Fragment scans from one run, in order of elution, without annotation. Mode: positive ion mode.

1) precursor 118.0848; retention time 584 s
> 76.0405 5
> 78.9877 9
> 85.9369 4
> 118.0836 100

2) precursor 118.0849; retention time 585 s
> 76.9148 4
> 78.9829 5
> 94.9411 6
> 118.0873 100

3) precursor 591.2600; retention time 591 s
> 268.8795 2
> 337.9710 2
> 375.1519 2
> 431.1941 2
> 436.8254 2
> 444.2370 3
> 445.1810 2
> 445.2398 4
> 446.2018 4
> 447.2492 2
> 448.2596 3
> 458.2361 2
> 459.2023 2
> 459.2477 3
> 460.2245 4
> 460.2643 3
> 471.2118 2
> 472.2154 3
> 473.2354 5
> 474.2378 4
> 485.2510 3
> 487.2476 20
> 488.2505 8
> 489.2501 3
> 500.4863 2
> 512.7662 2
> 523.7956 2
> 531.0134 2
> 531.2405 11
> 532.2352 7
> 533.2441 5
> 534.2570 4
> 540.5428 2
> 564.2327 3
> 589.2421 4
> 591.2609 100

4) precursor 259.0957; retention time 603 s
> 135.9682 10
> 156.8921 8
> 157.0608 8
> 176.8945 8
> 181.0668 11
> 191.0508 12
> 204.0299 20
> 217.0329 5
> 217.0930 10
> 219.0274 11
> 227.0653 9
> 229.0932 8
> 234.9438 10
> 237.8951 15
> 239.9473 10
> 241.1264 8
> 242.9293 8
> 243.0701 8
> 244.0473 8
> 248.9402 8
> 252.9407 29
> 253.9468 8
> 257.0397 9
> 257.1626 9
> 257.2523 12
> 259.0933 100

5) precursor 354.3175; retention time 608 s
> 77.0050 13
> 90.9755 13
> 95.0169 9
> 103.0558 12
> 115.0591 8
> 117.0667 8
> 135.0763 11
> 155.1232 11
> 271.9029 13
> 275.8585 8
> 280.2996 8
> 285.9049 13
> 288.9232 5
> 291.9021 17
> 295.3657 13
> 305.1145 12
> 308.9081 10
> 310.0959 11
> 313.2894 59
> 314.2779 14
> 323.6786 9
> 324.8953 15
> 326.9051 12
> 329.8839 13
> 330.8220 7
> 331.2101 10
> 331.3029 51
> 331.3755 9
> 331.8250 20
> 333.1882 11
> 333.3035 11
> 335.3688 12
> 349.1607 9
> 349.3097 6
> 354.3163 100

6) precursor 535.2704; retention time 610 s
> 171.0057 2
> 223.0602 3
> 312.0646 3
> 313.1467 2
> 321.2566 3
> 331.2143 3
> 333.7032 2
> 337.3835 3
> 351.1576 2
> 359.8604 2
> 365.9897 2
> 390.3295 2
> 399.8529 3
> 405.1986 6
> 407.1984 3
> 410.9009 2
> 414.9153 3
> 419.2257 4
> 420.2309 5
> 421.2487 3
> 431.1794 3
> 433.2009 6
> 434.2144 2
> 434.2460 5
> 435.2522 8
> 436.2533 6
> 447.2166 13
> 448.2256 7
> 456.5318 2
> 461.1432 3
> 492.2530 2
> 504.2531 4
> 506.2129 2
> 506.2443 2
> 507.2631 11
> 535.2709 100

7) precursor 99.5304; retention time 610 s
> 88.0016 100
> 99.5291 60

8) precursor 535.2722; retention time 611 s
> 243.8371 3
> 256.0155 2
> 275.1842 2
> 332.8524 2
> 351.7984 2
> 383.0532 2
> 392.7302 2
> 405.2107 6
> 405.8559 2
> 407.2186 2
> 419.2205 6
> 420.1956 3
> 420.2451 3
> 428.8451 2
> 433.1964 4
> 433.2357 5
> 434.2203 2
> 434.2463 2
> 435.2499 10
> 435.9081 2
> 436.2081 2
> 436.2538 5
> 447.2252 10
> 448.2318 7
> 460.2895 2
> 470.8162 3
> 481.8559 2
> 487.4477 3
> 491.2167 2
> 492.2529 2
> 494.1357 2
> 505.2281 2
> 506.1922 3
> 507.2772 7
> 520.0435 4
> 535.2700 100

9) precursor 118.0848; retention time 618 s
> 78.9303 5
> 97.0086 6
> 113.9580 5
> 118.0851 100

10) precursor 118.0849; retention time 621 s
> 75.9335 3
> 76.9340 4
> 95.0308 4
> 114.9533 4
> 118.0846 100

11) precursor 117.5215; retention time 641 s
> 76.9330 48
> 94.0379 76
> 94.9403 100
> 103.0309 83

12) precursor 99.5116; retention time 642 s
> 88.0050 33
> 97.0090 100
> 98.0047 21

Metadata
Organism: Citrus sinensis
Mass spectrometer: maXis 4G
Preparation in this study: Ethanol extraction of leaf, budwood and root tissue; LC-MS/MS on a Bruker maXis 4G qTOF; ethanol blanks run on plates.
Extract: ethanol
Disease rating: 3
Setting: orchard grove
Strain: Temple scion
Genotype: rootstock Cleopatra Mandarin
Material: Leaf
Title: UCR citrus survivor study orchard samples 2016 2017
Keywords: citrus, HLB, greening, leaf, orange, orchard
